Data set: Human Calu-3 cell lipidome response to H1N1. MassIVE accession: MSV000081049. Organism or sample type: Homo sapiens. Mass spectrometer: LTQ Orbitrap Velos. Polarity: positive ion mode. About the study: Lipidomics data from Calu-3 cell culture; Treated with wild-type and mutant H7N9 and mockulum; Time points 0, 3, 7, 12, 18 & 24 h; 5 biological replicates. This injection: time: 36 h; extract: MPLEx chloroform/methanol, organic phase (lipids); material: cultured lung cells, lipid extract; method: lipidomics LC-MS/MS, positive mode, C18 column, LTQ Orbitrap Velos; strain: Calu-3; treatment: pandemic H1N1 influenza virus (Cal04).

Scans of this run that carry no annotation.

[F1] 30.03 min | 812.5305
peaks:
  605.5575: 100
  207.9874: 92
  725.5370: 89
  627.5969: 79
  714.6504: 50
  753.5502: 34
  794.5732: 21
  795.6311: 21
  227.1468: 18
  727.5107: 15
  780.4718: 10
  768.4762: 9
  594.4049: 7
  752.5442: 7
  606.3174: 7
  790.7267: 6
  715.6500: 6
  702.3701: 6
  671.8273: 6
  697.4639: 5
  786.0376: 5
  184.0691: 5
  769.4773: 5
  626.4105: 5
  726.3785: 5
  548.4354: 4
  640.5762: 4
  554.3257: 4
  474.4527: 4

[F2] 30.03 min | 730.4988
peaks:
  109.0998: 100
  383.2376: 82
  155.1046: 49
  184.0707: 43
  173.1147: 13
  125.0944: 12
  119.0841: 10
  355.2424: 10
  229.1400: 10
  159.0626: 9
  242.1482: 9
  283.1872: 8
  137.0941: 8
  271.1491: 8
  227.1238: 7
  97.0998: 7
  339.2847: 7
  243.1557: 6
  199.0934: 6
  339.2115: 6
  399.2310: 5
  95.0842: 5
  107.0840: 5
  283.1507: 5
  255.1548: 5
  171.0991: 5
  111.0790: 4
  381.2214: 4

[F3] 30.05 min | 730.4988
peaks:
  383.1963: 100
  399.1982: 26
  487.2858: 17
  515.4152: 15
  553.3185: 14
  572.4049: 10
  353.2015: 9
  403.2784: 8
  381.2687: 7
  355.2040: 7
  543.3697: 7
  542.4481: 6
  327.1569: 6
  712.4563: 6
  344.3337: 5
  526.4313: 5
  616.4295: 5
  645.1859: 4
  498.3725: 4

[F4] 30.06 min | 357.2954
peaks:
  316.8537: 100
  115.0374: 43
  267.9641: 34
  326.8491: 22
  227.9221: 12
  298.8407: 6
  287.0020: 5

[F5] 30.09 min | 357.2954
peaks:
  245.0995: 100
  339.2538: 40
  114.9851: 39
  227.1864: 22
  132.9643: 18
  296.8584: 13
  283.2085: 10
  340.2831: 9
  348.7717: 9
  265.3189: 5
  311.1730: 5

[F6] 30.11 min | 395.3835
peaks:
  109.0997: 100
  123.1151: 70
  111.1153: 61
  151.1458: 56
  97.0999: 55
  137.1305: 46
  95.0843: 46
  149.1302: 21
  191.1766: 20
  125.1307: 20
  127.1099: 18
  165.1612: 15
  193.1923: 12
  179.1764: 10
  121.0996: 9
  135.1149: 8
  163.1455: 8
  233.2222: 8
  177.1612: 8
  139.1462: 4

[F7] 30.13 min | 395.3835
peaks:
  377.3203: 100
  151.1740: 70
  359.3798: 52
  109.0633: 48
  165.1522: 47
  137.1224: 46
  123.0485: 45
  193.1724: 37
  233.2368: 29
  125.1286: 29
  179.2268: 28
  333.3649: 28
  191.1666: 26
  111.1461: 20
  335.3134: 19
  253.2651: 15
  378.3336: 15
  351.2382: 13
  207.2260: 12
  317.3725: 11
  251.2722: 11
  139.1750: 10
  127.1005: 10
  275.2845: 8
  83.0457: 8
  303.3189: 8
  163.1755: 7
  219.2746: 7
  153.1655: 7
  261.3151: 6
  221.2238: 6
  247.2968: 6
  321.3553: 6
  227.2079: 6
  337.1273: 6
  239.2620: 5

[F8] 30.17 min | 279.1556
peaks:
  204.9911: 100
  261.2873: 35
  167.0513: 8
  237.0667: 5
  187.2252: 4

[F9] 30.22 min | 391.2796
peaks:
  279.0991: 100
  148.9494: 76
  261.0160: 32
  113.0896: 29
  166.9556: 20
  373.3131: 7

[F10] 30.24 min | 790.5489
peaks:
  772.6122: 100
  605.5570: 98
  773.5261: 18
  183.9667: 14
  731.5769: 8
  747.3972: 7
  591.3920: 6
  703.5166: 4

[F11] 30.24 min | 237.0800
peaks:
  116.9666: 100
  195.0333: 82
  134.9768: 11

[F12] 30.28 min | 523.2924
peaks:
  401.2120: 100
  325.1750: 43
  221.0750: 11
  193.0809: 10
  505.2762: 9
  117.0359: 9
  309.2855: 7

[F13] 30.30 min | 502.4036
peaks:
  459.2782: 100
  176.9898: 26
  133.0843: 19
  121.0631: 13
  165.0884: 12
  291.2258: 8
  247.2036: 6
  459.3477: 6
  286.0388: 6
  336.1872: 5

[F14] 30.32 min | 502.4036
peaks:
  467.3707: 100
  485.3425: 81
  459.3372: 40
  229.1580: 22
  484.2966: 18
  313.3231: 9
  494.2454: 6
  457.2403: 6
  439.3092: 5
  466.4628: 5

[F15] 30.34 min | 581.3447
peaks:
  525.1722: 100
  393.0811: 49
  337.0191: 33
  469.1104: 19
  184.0707: 14
  147.1150: 7
  239.0430: 6
  167.9767: 5

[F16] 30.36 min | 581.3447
peaks:
  525.2000: 100
  563.4826: 21
  526.1752: 16
  562.7406: 14
  564.4296: 12
  521.4834: 11
  523.4766: 6
  520.5974: 6
  572.5233: 5
  184.0361: 5
  519.7408: 4
  536.5317: 4
  524.2754: 4
  518.9960: 4

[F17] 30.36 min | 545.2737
peaks:
  545.2726: 100
  235.0975: 14
  263.0923: 12
  517.3477: 9
  110.0697: 9
  220.8588: 2
  218.0723: 2
  248.9898: 1
  179.1284: 1
  122.0159: 1
  434.9049: 1
  314.8976: 1
  169.9776: 1
  334.2374: 1
  509.6618: 1

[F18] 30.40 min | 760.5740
peaks:
  183.9823: 100
  742.4568: 11
  743.4065: 10
  575.6462: 9
  505.1607: 8
  504.1820: 6
  676.1364: 5
  547.3539: 5
  280.9730: 5

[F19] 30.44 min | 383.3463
peaks:
  365.2846: 100
  109.0582: 91
  126.9782: 63
  327.2005: 11
  323.1525: 6
  366.3754: 6
  297.8449: 6
  242.9640: 5
  155.0665: 5
  337.3154: 5
  227.0429: 5

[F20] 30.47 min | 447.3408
peaks:
  429.3139: 100
  289.0765: 64
  430.0925: 53
  387.1647: 50
  141.0947: 42
  307.2293: 33
  438.3323: 29
  343.0772: 28
  431.1341: 24
  411.3684: 18
  384.2523: 16
  340.0146: 15
  327.1827: 15
  388.1251: 14
  405.3142: 12
  308.9561: 11
  166.9961: 11
  261.1221: 11
  341.1348: 10
  423.3772: 10
  403.2620: 10
  149.1855: 10
  395.4785: 9
  208.0221: 8
  406.1962: 8
  376.1572: 8
  329.1356: 8
  342.3520: 8
  219.2724: 7
  303.1747: 7
  263.0454: 7
  363.2741: 7
  194.2049: 7
  377.3099: 7
  96.0598: 7
  415.3371: 7

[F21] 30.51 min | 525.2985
peaks:
  117.0683: 100
  118.0716: 55
  469.1103: 29
  91.0531: 12
  119.0750: 8
  104.1057: 8
  184.0701: 7
  239.0425: 7
  507.3571: 6
  92.0564: 5
  355.9254: 4

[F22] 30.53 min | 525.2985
peaks:
  403.1917: 100
  402.2280: 65
  326.2368: 28
  327.1330: 25
  507.3465: 18
  325.1823: 14
  469.0684: 11
  117.0536: 11
  401.2317: 10
  194.0955: 9
  311.1401: 8
  222.1047: 8
  508.4480: 6
  310.1995: 5
  221.0748: 5
  118.0158: 5
  193.0021: 5

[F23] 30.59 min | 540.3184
peaks:
  523.3505: 100
  522.3849: 40
  480.3274: 16
  327.2577: 11
  281.1298: 11
  531.8386: 11
  482.3364: 8
  283.1028: 7
  477.2749: 7
  496.0146: 5
  505.4447: 5
  459.2299: 5
  455.1006: 5
  201.0099: 5

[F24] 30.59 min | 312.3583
peaks:
  312.3581: 100
  253.8870: 2
  277.2759: 1
  295.2863: 1

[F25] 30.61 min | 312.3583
peaks:
  295.1918: 100
  294.1618: 82
  276.2565: 18
  277.2950: 15
  227.0689: 11
  252.1261: 11
  270.1401: 9
  253.2231: 9
  271.8819: 9
  234.2090: 9
  180.0544: 7
  151.0890: 7
  102.1220: 7
  242.2686: 7
  267.0917: 7
  110.0718: 6
  178.0803: 6
  297.6858: 6
  256.1290: 5
  237.1035: 5
  265.2098: 5
  84.0807: 5
  266.3327: 4
  269.0581: 4
  241.1691: 4
  124.1112: 4
  259.2469: 4
  240.1938: 4

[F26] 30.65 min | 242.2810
peaks:
  224.2031: 100
  225.1376: 90
  196.2103: 31
  207.1199: 22
  199.9567: 18
  210.0569: 16
  142.1004: 15
  197.1648: 14
  130.9316: 13
  141.0546: 13
  180.0172: 9
  200.8282: 8
  187.1034: 8
  181.0706: 8
  178.0401: 6
  183.0928: 6

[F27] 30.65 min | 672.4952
peaks:
  227.1242: 100
  399.2319: 67
  467.3665: 52
  483.3601: 47
  171.0990: 40
  381.2215: 34
  637.4589: 29
  184.0702: 24
  125.0944: 23
  109.0997: 20
  155.1043: 12
  133.0838: 12
  189.1092: 10
  239.2337: 6
  97.0995: 6
  229.1389: 5
  95.0844: 4

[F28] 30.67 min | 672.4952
peaks:
  399.2489: 100
  637.4587: 77
  655.4863: 61
  381.2285: 46
  483.4457: 37
  467.3740: 24
  654.6643: 14
  227.0781: 11

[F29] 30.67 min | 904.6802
peaks:
  133.0842: 100
  177.1095: 31
  117.0893: 21
  184.0704: 15
  97.0998: 10
  111.1155: 8
  131.0679: 6
  867.4408: 4
  154.9891: 4
  612.5861: 4
  174.2011: 4

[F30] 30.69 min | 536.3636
peaks:
  395.3464: 100
  299.0576: 49
  281.0471: 39
  415.0311: 31
  149.0427: 23
  359.0235: 7
  221.0812: 7
  344.9714: 6
  341.0140: 5
  503.1001: 5
  223.0604: 5
  364.3530: 4

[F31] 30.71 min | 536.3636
peaks:
  518.4038: 100
  395.3637: 46
  519.1848: 40
  503.1147: 16
  281.0479: 8
  475.4144: 5

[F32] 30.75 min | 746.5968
peaks:
  183.9626: 100
  729.5170: 25
  605.6390: 19
  746.5935: 17
  547.4088: 13
  728.5236: 11
  718.8599: 6
  711.1675: 6
  561.6524: 5
  661.0557: 5
  339.3124: 5
  688.5900: 5
  685.4862: 5
  683.9376: 4
  701.6427: 4

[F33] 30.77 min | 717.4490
peaks:
  191.1400: 100
  184.0705: 15
  135.0785: 14
  241.1912: 9
  149.0939: 5
  163.1458: 5

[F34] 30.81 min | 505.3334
peaks:
  488.3788: 100
  489.1829: 93
  487.2852: 75
  496.7651: 65
  445.2750: 25
  497.4941: 15
  469.1764: 14
  446.0627: 11
  372.1575: 10
  367.2149: 9
  429.4265: 9
  448.0382: 9
  221.1987: 8
  491.2824: 8
  290.3234: 8
  460.2207: 8
  297.0010: 7
  464.1877: 7
  461.2137: 6
  391.0267: 6
  442.2004: 6
  447.1944: 6
  428.2407: 6
  459.2040: 6
  251.9505: 5
  462.3624: 5
  353.2842: 5
  495.3472: 5
  473.3739: 5
  225.0603: 5
  423.3276: 4
  277.3462: 4
  365.2524: 4
  503.2771: 4
  192.0830: 4
  373.1600: 4

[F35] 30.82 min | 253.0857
peaks:
  168.9816: 100
  108.9251: 59
  229.9202: 43
  116.9664: 41
  195.0332: 28
  132.9613: 18
  192.9996: 17
  239.9160: 14
  150.9532: 14
  126.9355: 13
  95.0843: 10
  109.0998: 8
  211.0265: 8
  123.1154: 6
  211.0130: 6
  235.1252: 6
  196.1667: 6
  235.1629: 5
  211.1460: 5
  97.0999: 5
  150.9700: 4
  235.1992: 4

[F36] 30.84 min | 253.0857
peaks:
  235.1399: 100
  195.0659: 79
  210.9890: 69
  193.0909: 27
  217.2663: 16
  207.1700: 10
  151.1446: 6
  109.0009: 5
  225.2596: 5
  177.2070: 4

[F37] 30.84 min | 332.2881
peaks:
  332.2890: 100
  290.2436: 29
  248.1973: 6
  240.2647: 6
  119.0839: 5
  91.0534: 2
  108.0434: 1
  267.9310: 1

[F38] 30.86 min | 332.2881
peaks:
  290.2343: 100
  315.2308: 45
  314.2379: 25
  227.1793: 17
  304.3533: 16
  256.0539: 13
  272.1280: 11
  186.0497: 10
  273.0479: 9
  211.2623: 7
  254.0336: 6
  259.3246: 6
  185.0394: 6
  297.3201: 6
  187.8813: 6
  290.9730: 6
  286.1449: 5
  287.8625: 5
  255.0252: 4
  108.1311: 4

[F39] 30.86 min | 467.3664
peaks:
  109.0998: 100
  95.0844: 28
  155.1045: 17
  467.3656: 11
  119.0838: 6
  295.3148: 6
  123.1152: 6
  137.0942: 4
  97.1001: 4

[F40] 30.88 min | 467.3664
peaks:
  449.4018: 100
  239.2708: 81
  155.0571: 71
  458.7732: 37
  109.1218: 36
  407.2466: 29
  450.3978: 27
  211.1627: 19
  137.0642: 15
  411.1826: 12
  389.2208: 11
  421.0199: 10
  396.2298: 9
  349.2999: 8
  119.0909: 6
  365.1583: 6
  123.1476: 6
  425.3962: 6
  298.3607: 5
  440.0441: 5
  193.0982: 4
  257.1130: 4
  277.0651: 4
  410.1593: 4
  409.0950: 4
